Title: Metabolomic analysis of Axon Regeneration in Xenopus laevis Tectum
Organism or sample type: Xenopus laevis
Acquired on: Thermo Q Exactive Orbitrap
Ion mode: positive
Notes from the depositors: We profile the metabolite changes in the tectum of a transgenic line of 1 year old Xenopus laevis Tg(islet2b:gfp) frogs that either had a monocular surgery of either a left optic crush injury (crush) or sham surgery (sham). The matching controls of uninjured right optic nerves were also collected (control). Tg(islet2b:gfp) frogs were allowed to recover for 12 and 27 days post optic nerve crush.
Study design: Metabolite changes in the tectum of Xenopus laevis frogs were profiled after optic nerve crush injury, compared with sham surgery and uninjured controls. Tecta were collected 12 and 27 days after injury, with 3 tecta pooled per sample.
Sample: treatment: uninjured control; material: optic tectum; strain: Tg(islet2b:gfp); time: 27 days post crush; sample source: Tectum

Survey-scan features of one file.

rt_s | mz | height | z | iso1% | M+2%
125 | 312.361 | 5.0e5 | - | - | -
125 | 465.260 | 5.0e5 | - | - | -
125 | 144.138 | 5.0e5 | - | - | -
125 | 537.338 | 4.9e5 | 1 | 38 | -
125 | 581.364 | 4.9e5 | 1 | 34 | -
125 | 434.265 | 4.9e5 | - | - | -
125 | 374.340 | 4.9e5 | - | - | -
125 | 114.128 | 4.9e5 | - | - | -
125 | 472.362 | 4.9e5 | 1 | 37 | -
125 | 255.156 | 4.9e5 | - | - | -
125 | 254.283 | 4.8e5 | - | - | -
125 | 258.278 | 4.8e5 | - | - | -
125 | 150.127 | 4.7e5 | - | - | -
125 | 165.138 | 4.6e5 | - | - | -
125 | 763.377 | 4.6e5 | - | - | -
125 | 172.979 | 4.5e5 | - | - | -
125 | 195.149 | 4.5e5 | - | - | -
125 | 371.091 | 4.5e5 | - | - | -
125 | 270.315 | 4.5e5 | - | - | -
125 | 122.096 | 4.5e5 | - | - | -
125 | 425.286 | 4.5e5 | - | - | -
125 | 183.149 | 4.5e5 | - | - | -
125 | 91.054 | 4.4e5 | - | - | -
125 | 148.096 | 4.4e5 | - | - | -
125 | 516.388 | 4.3e5 | - | - | -
125 | 198.097 | 4.3e5 | - | - | -
125 | 608.383 | 4.3e5 | - | - | -
125 | 108.081 | 4.2e5 | - | - | -
125 | 214.216 | 4.2e5 | - | - | -
125 | 400.304 | 4.2e5 | - | - | -
125 | 506.323 | 4.2e5 | 1 | 41 | 33
125 | 140.068 | 4.1e5 | - | - | -
125 | 585.287 | 3.9e5 | - | - | -
125 | 272.294 | 3.9e5 | - | - | -
125 | 71.082 | 3.9e5 | - | - | -
125 | 571.299 | 3.9e5 | - | - | -
125 | 462.297 | 3.8e5 | - | - | -
125 | 729.416 | 3.7e5 | 1 | 35 | -
125 | 94.065 | 3.7e5 | - | - | -
125 | 240.966 | 3.7e5 | - | - | -
125 | 439.221 | 3.7e5 | - | - | -
125 | 481.260 | 3.6e5 | - | - | -
125 | 206.102 | 3.6e5 | - | - | -
125 | 659.351 | 3.6e5 | - | - | -
125 | 294.278 | 3.6e5 | - | - | -
125 | 156.042 | 3.5e5 | - | - | -
125 | 342.101 | 3.5e5 | - | - | -
125 | 296.242 | 3.5e5 | - | - | -
125 | 786.474 | 3.5e5 | 1 | 39 | -
125 | 242.247 | 3.5e5 | - | - | -
125 | 428.336 | 3.4e5 | - | - | -
125 | 495.089 | 3.3e5 | - | - | -
125 | 303.141 | 3.3e5 | - | - | -
125 | 116.143 | 3.3e5 | - | - | -
125 | 393.284 | 3.2e5 | - | - | -
125 | 387.086 | 3.2e5 | - | - | -
125 | 181.133 | 3.1e5 | - | - | -
125 | 421.316 | 3.0e5 | - | - | -
125 | 336.273 | 2.9e5 | - | - | -
125 | 480.288 | 2.9e5 | - | - | -
125 | 773.443 | 2.9e5 | - | - | -
125 | 268.211 | 2.9e5 | - | - | -
125 | 101.108 | 2.9e5 | - | - | -
125 | 416.284 | 2.8e5 | - | - | -
125 | 129.138 | 2.8e5 | - | - | -
125 | 250.200 | 2.8e5 | - | - | -
125 | 280.190 | 2.8e5 | - | - | -
125 | 625.390 | 2.8e5 | 1 | 48 | -
125 | 310.273 | 2.7e5 | - | - | -
125 | 202.180 | 2.7e5 | - | - | -
125 | 389.249 | 2.7e5 | - | - | -
125 | 155.154 | 2.7e5 | - | - | -
125 | 752.513 | 2.7e5 | 1 | 52 | -
125 | 97.076 | 2.7e5 | - | - | -
125 | 85.076 | 2.6e5 | - | - | -
125 | 550.349 | 2.6e5 | - | - | -
125 | 169.169 | 2.6e5 | - | - | -
125 | 525.287 | 2.5e5 | - | - | -
125 | 82.053 | 2.5e5 | - | - | -
125 | 155.117 | 2.5e5 | - | - | -
125 | 340.356 | 2.5e5 | - | - | -
125 | 283.174 | 2.5e5 | - | - | -
125 | 316.320 | 2.4e5 | - | - | -
125 | 703.377 | 2.4e5 | - | - | -
125 | 289.140 | 2.4e5 | - | - | -
125 | 252.143 | 2.4e5 | - | - | -
125 | 407.166 | 2.3e5 | - | - | -
125 | 222.169 | 2.3e5 | - | - | -
125 | 230.247 | 2.3e5 | - | - | -
125 | 226.951 | 2.3e5 | - | - | -
125 | 259.114 | 2.3e5 | - | - | -
125 | 405.052 | 2.3e5 | - | - | -
125 | 208.180 | 2.3e5 | - | - | -
125 | 347.166 | 2.2e5 | - | - | -
125 | 455.195 | 2.2e5 | - | - | -
125 | 117.102 | 2.2e5 | - | - | -
125 | 286.273 | 2.2e5 | - | - | -
125 | 347.129 | 2.1e5 | - | - | -
125 | 342.211 | 2.1e5 | - | - | -
125 | 669.416 | 2.1e5 | - | - | -
